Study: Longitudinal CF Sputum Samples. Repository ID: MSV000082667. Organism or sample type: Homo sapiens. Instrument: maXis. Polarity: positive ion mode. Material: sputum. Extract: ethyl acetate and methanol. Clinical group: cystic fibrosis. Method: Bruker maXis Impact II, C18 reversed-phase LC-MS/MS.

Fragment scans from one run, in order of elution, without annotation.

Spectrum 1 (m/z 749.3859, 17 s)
strong (>30%): 158.0918 591.3171 592.3204 749.3832
medium (5-30%): 116.0886 573.3067 574.3151 593.3202
weak (<5%): 115.0581 434.2347

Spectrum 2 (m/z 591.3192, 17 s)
strong (>30%): 116.0889 158.0909 591.3167
medium (5-30%): 98.0844 116.0516 186.1173 191.0438 210.0126 434.2328 573.3094

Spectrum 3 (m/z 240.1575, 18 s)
strong (>30%): 91.0572 103.0553 121.0669 130.0669 148.0759
medium (5-30%): 93.0733 118.0664 120.0844 131.0738 133.0535

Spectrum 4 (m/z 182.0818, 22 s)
strong (>30%): 91.0574 107.0538
medium (5-30%): 79.0580 92.0597 95.0534 96.0605 119.0510 123.0457

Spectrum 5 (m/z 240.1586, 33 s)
strong (>30%): 91.0575 120.0838 121.0663 130.0669 133.0542 148.0763
medium (5-30%): 103.0561 117.0615 131.0510 131.0717

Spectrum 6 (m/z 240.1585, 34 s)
strong (>30%): 91.0576 120.0832 121.0660 130.0668 133.0538 148.0770
medium (5-30%): 103.0574 117.0595 131.0509 149.0796

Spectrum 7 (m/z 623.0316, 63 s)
strong (>30%): 540.0090 623.0305
medium (5-30%): 246.9918 310.0131 393.9675 413.9797 475.9872 477.9855 540.9999 558.0068

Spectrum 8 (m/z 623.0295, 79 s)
strong (>30%): 540.0039 623.0280
medium (5-30%): 232.9778 331.9452 455.9894 457.9965 475.9991 477.9890 541.0146 558.0175

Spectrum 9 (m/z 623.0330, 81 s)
strong (>30%): 539.9999 623.0327
medium (5-30%): 232.9211 268.9411 351.9590 415.9646 455.9879 477.9843 558.0068 558.0455

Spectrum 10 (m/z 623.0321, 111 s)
strong (>30%): 413.9748 477.9817 540.0062 623.0283
medium (5-30%): 393.9797 455.9864 457.9873 475.9879 541.0279 595.7512

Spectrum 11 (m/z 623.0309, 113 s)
strong (>30%): 540.0016 558.0143 623.0284
medium (5-30%): 269.9313 384.9288 393.9660 455.9836 476.9934 477.9868 602.0120

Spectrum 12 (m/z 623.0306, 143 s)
strong (>30%): 413.9757 415.9666 477.9899 540.0049 558.0151 623.0285
medium (5-30%): 248.0143 349.9704 362.7769 455.9935

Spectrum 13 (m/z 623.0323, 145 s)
strong (>30%): 373.9671 477.9832 540.0070 623.0350
medium (5-30%): 339.1835 354.9425 398.0884 415.9700 558.0104 560.0085

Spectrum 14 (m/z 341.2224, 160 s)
strong (>30%): 110.0736 185.1298 280.1659
medium (5-30%): 129.1005 150.0858 205.1054 207.1185 239.1208 253.0869 297.1939

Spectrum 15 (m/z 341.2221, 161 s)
strong (>30%): 110.0743 280.1652
medium (5-30%): 120.0836 132.1026 185.1300 209.1107 236.1775 254.1899 269.1975 274.2080

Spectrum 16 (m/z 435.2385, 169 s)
strong (>30%): 203.1019 244.1635 396.2198
medium (5-30%): 84.0854 140.0730 169.0968 173.0917 175.0894 231.0959 325.1829

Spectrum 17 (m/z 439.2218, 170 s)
strong (>30%): 110.0734 215.1384 267.1073 354.1712 354.6735 356.1447 396.1513 424.1405
medium (5-30%): 143.1218 171.1129

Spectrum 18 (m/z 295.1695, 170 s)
strong (>30%): 129.1029 136.0775 187.1445 244.1632
medium (5-30%): 110.0743 130.0893 137.0844 147.1130 169.1315 226.1544

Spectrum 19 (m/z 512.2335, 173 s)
strong (>30%): 110.0760 116.0731
medium (5-30%): 129.1061 155.0838 213.1000 215.1418 217.0801 251.1525 267.1023 439.1498

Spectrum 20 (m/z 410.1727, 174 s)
strong (>30%): 102.0590 110.0739 120.0833 129.1043 136.0748 181.0619 201.1222 209.1026 217.0823 229.1567

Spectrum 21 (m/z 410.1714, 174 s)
strong (>30%): 110.0744 120.0842 129.1041 136.0785 201.1251 209.1030 217.0820 229.1547 240.1354 386.1805

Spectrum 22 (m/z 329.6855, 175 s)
strong (>30%): 120.0821 268.1389
medium (5-30%): 110.0751 129.1044 215.1392 226.1177 229.1535 240.1436 251.1179 269.1445

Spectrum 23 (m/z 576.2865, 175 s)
strong (>30%): 348.1636 576.2869
medium (5-30%): 110.0749 129.1040 147.1138 320.1706 321.1744 349.1665 471.2316
weak (<5%): 229.1524

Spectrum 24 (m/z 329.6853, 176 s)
strong (>30%): 120.0826 129.1039 215.1411 268.1396
medium (5-30%): 84.0854 110.0735 112.0895 136.0779 201.1223 240.1450

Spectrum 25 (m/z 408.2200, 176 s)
strong (>30%): 84.0847 120.0838 129.1055 136.0771 143.1218 201.1232 229.1543 386.1780
medium (5-30%): 86.0994 110.0745

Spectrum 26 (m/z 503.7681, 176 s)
strong (>30%): 129.1034 147.1144 229.1544 263.1418 294.1794 503.7684
medium (5-30%): 130.0854 203.1020 313.1859 470.2619

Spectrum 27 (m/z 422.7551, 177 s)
strong (>30%): 86.1002 110.0743 113.0733 120.0826 129.1045 155.0819 244.1636 284.1264 357.2210 422.7537

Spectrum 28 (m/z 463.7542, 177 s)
strong (>30%): 215.1386
medium (5-30%): 120.0829 129.1026 166.0870 184.0695 201.1269 202.0823 217.0810 223.0228 229.1164

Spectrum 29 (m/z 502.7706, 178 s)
strong (>30%): 101.0740 118.0885 157.1355 189.1229 243.1371 280.1609 313.1878 399.7079 408.7110 474.2292

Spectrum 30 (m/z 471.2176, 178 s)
strong (>30%): 129.1039 212.1046 229.1532 256.1294 273.1553 325.1864
medium (5-30%): 132.1028 201.1215 215.1380 231.0618

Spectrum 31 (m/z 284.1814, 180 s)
strong (>30%): 110.0730 120.0825 197.1065 214.1303
medium (5-30%): 93.0463 115.0863 167.0929 175.1191 183.1500 211.1500

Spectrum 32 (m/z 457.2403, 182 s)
strong (>30%): 113.0731 129.1037 132.1031 201.1253 215.1393 229.1574
medium (5-30%): 86.1002 115.0917 136.0764 226.1171

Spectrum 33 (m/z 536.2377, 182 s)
strong (>30%): 104.0563 129.1059 145.0985 173.0934 219.0810 233.1152 247.0725
medium (5-30%): 127.0883 136.0779 175.0901

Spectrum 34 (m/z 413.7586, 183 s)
strong (>30%): 129.1029 136.0768 155.0797 187.1054 201.1205 215.1380 229.1546 298.1801 306.6925 413.7573

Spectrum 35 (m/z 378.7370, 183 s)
strong (>30%): 110.0739 120.0831 129.1072 136.0764 201.1228 241.1291 256.1276 258.1575 263.1377 371.2359

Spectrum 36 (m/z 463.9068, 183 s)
strong (>30%): 110.0731 120.0845 129.1016 156.0773 201.1244 215.1385 227.1072 265.1531
medium (5-30%): 202.0782 243.1390

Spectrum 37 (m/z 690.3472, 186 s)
strong (>30%): 251.1041 435.1899 436.1909 506.2253 690.3466
medium (5-30%): 185.0932 233.0956 268.1254 286.1391 688.3948

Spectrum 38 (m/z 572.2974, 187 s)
strong (>30%): 187.1089 201.1259 203.1032 229.1181 229.1544 313.1830 442.2307 464.7256 543.2801 572.3043

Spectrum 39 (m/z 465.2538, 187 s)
strong (>30%): 86.0988 120.0826 129.1036 136.0764 207.1131 215.1384 229.1549 265.1535 349.1460
medium (5-30%): 243.1325

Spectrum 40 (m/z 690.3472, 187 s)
strong (>30%): 435.1872
medium (5-30%): 157.1319 230.1147 251.1057 268.1270 286.1376 436.1947 506.2232 688.3715 690.3389

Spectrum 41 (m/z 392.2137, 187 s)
strong (>30%): 127.0877 136.0766 175.0880 229.1547
medium (5-30%): 120.0835 129.1038 143.1182 189.1234 203.0862 279.1353

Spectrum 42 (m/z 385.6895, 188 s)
strong (>30%): 129.1044 132.1025 136.0764 147.1140 155.0836 173.1301 188.0699 215.1376 229.1551 278.1540

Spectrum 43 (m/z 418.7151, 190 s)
strong (>30%): 86.1003 110.0737 120.0840 136.0783 173.1304 199.1783 284.1234
medium (5-30%): 143.1191 187.1447 226.1199

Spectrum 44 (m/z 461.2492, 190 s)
strong (>30%): 86.1002 120.0814 129.1052 132.1038 143.1199 150.0583 201.1231 215.1389 229.1183 240.1318

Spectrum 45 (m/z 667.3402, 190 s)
strong (>30%): 230.1142
medium (5-30%): 129.1078 215.1412 226.1160 229.1156 235.1137 297.1532 325.1486 343.2003 438.2297

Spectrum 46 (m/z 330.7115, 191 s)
strong (>30%): 112.0891 129.1040 157.1096 174.1351 234.1760 263.1385 268.1754 285.2015
medium (5-30%): 136.0786 284.2183

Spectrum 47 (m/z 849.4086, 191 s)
strong (>30%): 849.4121
medium (5-30%): 502.2454
weak (<5%): 110.0727 244.0938 348.1687 503.2471 560.2488 726.3166 831.3884 847.4149

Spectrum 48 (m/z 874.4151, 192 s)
strong (>30%): 401.2016 874.4096
medium (5-30%): 213.0920 284.1198 402.2029 403.2050 456.2059 502.2492 686.2968 757.3301

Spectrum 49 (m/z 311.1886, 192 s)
strong (>30%): 110.0742 181.1091 207.1244 209.1032 235.1182
medium (5-30%): 86.1006 129.1038 157.1341 162.1036 166.0622

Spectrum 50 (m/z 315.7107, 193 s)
strong (>30%): 110.0731 120.0833 129.1030
medium (5-30%): 84.0842 141.1013 142.1218 155.0832 156.0789 186.1227 229.1586

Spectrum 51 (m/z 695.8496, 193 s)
strong (>30%): 244.0887 357.1755 695.8522
medium (5-30%): 215.1379 351.2032 514.2570 596.3081 613.3297 674.3530 693.3049

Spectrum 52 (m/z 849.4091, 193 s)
strong (>30%): 849.4080
medium (5-30%): 348.1638 502.2441
weak (<5%): 229.1564 353.1563 504.2420 593.2684 661.2943 662.2897 847.3738

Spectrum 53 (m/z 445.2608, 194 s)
strong (>30%): 110.0748 120.0830 129.1037 136.0772 159.0917 187.1057 215.1357 229.1547 275.1242 324.1402

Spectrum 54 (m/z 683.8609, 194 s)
strong (>30%): 683.8613
medium (5-30%): 229.1510 230.1115 233.1472 674.3696 675.3726 681.8309
weak (<5%): 344.1820 580.2711 674.8601

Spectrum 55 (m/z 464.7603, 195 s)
strong (>30%): 120.0824 129.1053 136.0760 143.1185 166.0858 189.1230 231.1171 244.0901 263.1314 357.1696

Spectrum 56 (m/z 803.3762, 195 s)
strong (>30%): 415.2505 472.2722 555.2049 559.3044 668.2859 669.2885 686.2946 803.3712
medium (5-30%): 424.2142 650.2745

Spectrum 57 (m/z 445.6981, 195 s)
strong (>30%): 110.0731 120.0829 129.1039 136.0766 159.0921 182.0811 201.1252 275.1253 324.1429
medium (5-30%): 229.1547

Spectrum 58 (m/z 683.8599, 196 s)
strong (>30%): 683.8602
medium (5-30%): 229.1520 230.1131 470.2932 483.2127 674.3708 680.8536 681.3105 681.3831 681.8694

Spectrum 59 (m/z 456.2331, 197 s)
strong (>30%): 110.0735 120.0834 129.1040 136.0777 209.1022 215.1378 229.1538 384.8560
medium (5-30%): 285.1345 312.1902

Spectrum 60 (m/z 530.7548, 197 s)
strong (>30%): 118.0882 120.0822 201.1242 215.1392 229.1168 229.1531 263.1035 268.1393 417.2024 530.7592

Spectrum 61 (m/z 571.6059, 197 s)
strong (>30%): 229.1538
medium (5-30%): 136.0750 145.0592 182.0887 215.1410 227.1749 230.1596 245.0767 344.1757 508.2690

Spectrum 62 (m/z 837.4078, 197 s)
strong (>30%): 837.4091
medium (5-30%): 301.1098 323.1671 357.1738 441.1703 515.2408 614.3377 623.2717 794.4060 820.3857

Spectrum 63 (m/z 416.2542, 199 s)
strong (>30%): 86.0991 120.0844 136.0791 143.1203 171.1128 172.0704 187.1464 201.1275 249.1249 383.2779

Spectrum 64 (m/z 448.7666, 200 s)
strong (>30%): 392.2259 448.7661
medium (5-30%): 86.1007 120.0838 173.1283 229.1552 268.1396 327.7047 392.7254 417.2460

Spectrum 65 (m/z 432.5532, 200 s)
strong (>30%): 110.0733 120.0842 143.1183 201.1234 215.1377 258.0938 275.1243 312.1903 355.1707
medium (5-30%): 205.0988

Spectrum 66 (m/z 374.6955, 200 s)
strong (>30%): 120.0826 129.1035 197.1294 215.1393 217.0824 229.1541 263.1388
medium (5-30%): 181.0596 230.1569 243.1320

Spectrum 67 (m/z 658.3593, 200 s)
strong (>30%): 279.1338 508.7615 509.2565 519.2968 656.3350 658.3541
medium (5-30%): 155.0833 215.1405 267.1124 435.2490

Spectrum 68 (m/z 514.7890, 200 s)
strong (>30%): 215.1383 514.7942
medium (5-30%): 86.0992 110.0738 120.0856 129.1052 187.1073 243.1335 247.1262 357.1735

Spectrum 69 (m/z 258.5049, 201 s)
strong (>30%): 103.0572 120.0824 157.1089 253.1642
medium (5-30%): 84.0838 86.0995 112.0873 129.1029 174.1351 185.1026

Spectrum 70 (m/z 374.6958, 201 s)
strong (>30%): 86.0997 120.0817 129.1029 197.1268 215.1392 217.0813 229.1534 243.1320
medium (5-30%): 102.0598 181.0575

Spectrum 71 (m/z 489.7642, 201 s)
strong (>30%): 120.0826 187.1073 201.1232 215.1395 229.1193 242.1483 243.1345 244.0935 245.0767 245.1864

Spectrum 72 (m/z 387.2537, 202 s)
strong (>30%): 129.1041 242.1897 247.1829 253.1655 263.1385 270.1905 287.2190 290.7162 387.2522
medium (5-30%): 291.2178

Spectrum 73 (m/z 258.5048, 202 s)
strong (>30%): 103.0566 120.0829 129.1040 157.1086 185.1046 207.1485 253.1640
medium (5-30%): 112.0909 115.0892 242.1891

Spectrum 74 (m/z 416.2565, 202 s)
strong (>30%): 129.1041 156.0773 284.1224 355.2786 383.2747
medium (5-30%): 110.0735 200.1404 242.1945 270.1914 300.1552

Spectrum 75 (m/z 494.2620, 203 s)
strong (>30%): 120.0833 187.1075 215.1379 223.1528 251.1537 312.1885
medium (5-30%): 216.1408 249.0984 362.1837 422.8912

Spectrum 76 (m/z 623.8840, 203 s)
strong (>30%): 622.0273 623.8812
medium (5-30%): 129.1043 156.0773 229.1519 284.1707 361.1719 390.1995 621.3212 622.3210

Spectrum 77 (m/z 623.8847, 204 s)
strong (>30%): 622.0271 623.8843
medium (5-30%): 156.0779 233.1659 261.1553 346.1448 390.2028 504.2393 621.3268 622.3044

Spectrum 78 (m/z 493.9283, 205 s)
strong (>30%): 187.1074 215.1383 251.1491
medium (5-30%): 86.0996 110.0743 120.0825 136.0786 201.1263 223.1559 249.1003

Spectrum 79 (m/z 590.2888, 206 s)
strong (>30%): 136.0773 182.0819 193.0971 215.1396 229.1544 239.1082 243.1337 346.1258 357.1779 439.2316

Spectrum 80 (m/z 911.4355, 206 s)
strong (>30%): 371.2250 541.2114 663.3262 911.4337
medium (5-30%): 258.1454 422.1543 534.2803 542.2150 792.3707 793.3770

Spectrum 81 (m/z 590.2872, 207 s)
strong (>30%): 136.0770 182.0814 193.0969 239.1030 340.1541 421.2165 439.2289
medium (5-30%): 165.0541 293.1147 350.1329

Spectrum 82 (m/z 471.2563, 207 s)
strong (>30%): 120.0819 124.0885 129.1041 136.0770 170.0581 201.1219 215.1389 229.1529 389.7250 471.2584

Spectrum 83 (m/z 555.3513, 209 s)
strong (>30%): 555.3542
medium (5-30%): 86.1010 129.1034 147.1135 218.1518 258.1450 297.1544 325.1504 343.2317 371.2281

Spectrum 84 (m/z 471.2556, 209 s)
strong (>30%): 129.1044 159.0927 170.0597 190.0688 240.1336 260.1944 460.1939
medium (5-30%): 132.0822 215.1378 229.1173

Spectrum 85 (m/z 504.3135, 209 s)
strong (>30%): 129.1033 263.1379
medium (5-30%): 86.1003 120.0821 159.0916 197.1649 201.1226 215.1395 224.1675 264.1393

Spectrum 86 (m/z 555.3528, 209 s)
strong (>30%): 555.3515
medium (5-30%): 129.1035 218.1501 258.1434 297.1538 325.1483 371.2259 438.2302 496.3656
weak (<5%): 147.1141

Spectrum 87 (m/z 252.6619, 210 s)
strong (>30%): 84.0851 120.0830 129.1041
medium (5-30%): 103.0576 121.0872 130.1098 152.1433 197.1653 207.1516 224.1741

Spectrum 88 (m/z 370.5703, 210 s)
strong (>30%): 86.0990 110.0733 120.0822 155.0830 157.1092 225.1706 242.1958 270.1921 284.1252 355.2812

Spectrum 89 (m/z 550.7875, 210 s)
strong (>30%): 258.1426 295.1646 550.7868
medium (5-30%): 86.1019 201.1221 215.1376 297.1528 325.1502 371.2239 463.7571

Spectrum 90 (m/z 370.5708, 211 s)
strong (>30%): 110.0720 120.0834 155.0839 157.1088 225.1685 256.1255 269.2049 270.1921 284.1230 355.2792

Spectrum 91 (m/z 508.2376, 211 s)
strong (>30%): 184.0732 185.0553 202.0817 230.0767
medium (5-30%): 120.0828 129.1030 166.0879 201.1237 212.0646 213.0484

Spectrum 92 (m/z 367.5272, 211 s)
strong (>30%): 110.0739 120.0831 166.0609 235.1183 242.1963 355.2753
medium (5-30%): 84.0838 155.0878 162.1001 270.1894

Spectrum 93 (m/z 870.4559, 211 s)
strong (>30%): 398.1678 628.3237 629.3348 739.3596 870.4528
medium (5-30%): 497.2315 622.2753 640.2902 721.3416 740.3651

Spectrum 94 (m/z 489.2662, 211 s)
strong (>30%): 86.1006 136.0769 145.0612 199.1811 201.1230 229.1159 229.1527 243.1305 258.1454 263.1376

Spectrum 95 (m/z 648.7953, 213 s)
strong (>30%): 136.0785 258.1069 648.7991
medium (5-30%): 129.0709 393.1674 421.1719 555.3525 555.8541 574.2646 619.3177

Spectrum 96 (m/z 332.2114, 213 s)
strong (>30%): 86.0993 120.0817 207.1233 235.1185 306.1562
medium (5-30%): 110.0738 129.1034 209.0998 236.1196 237.1371

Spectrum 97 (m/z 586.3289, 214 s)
strong (>30%): 129.1030 215.1390 227.1766 229.1555 230.1125 231.1650 343.1603 357.1799 506.7881 586.3222

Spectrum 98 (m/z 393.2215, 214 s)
strong (>30%): 120.0818 129.1036 201.1233 235.1050
medium (5-30%): 102.0572 110.0729 116.0720 141.1042 156.1010 166.0863

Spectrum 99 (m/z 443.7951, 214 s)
strong (>30%): 86.0988 120.0834 215.1374 229.1541 263.1381 443.7934
medium (5-30%): 132.1029 136.0772 157.1335 230.1588

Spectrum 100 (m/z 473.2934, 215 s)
strong (>30%): 215.1382 243.1346
medium (5-30%): 120.0809 199.1793 201.1236 229.1180 229.1570 231.1723 233.1624 242.1481
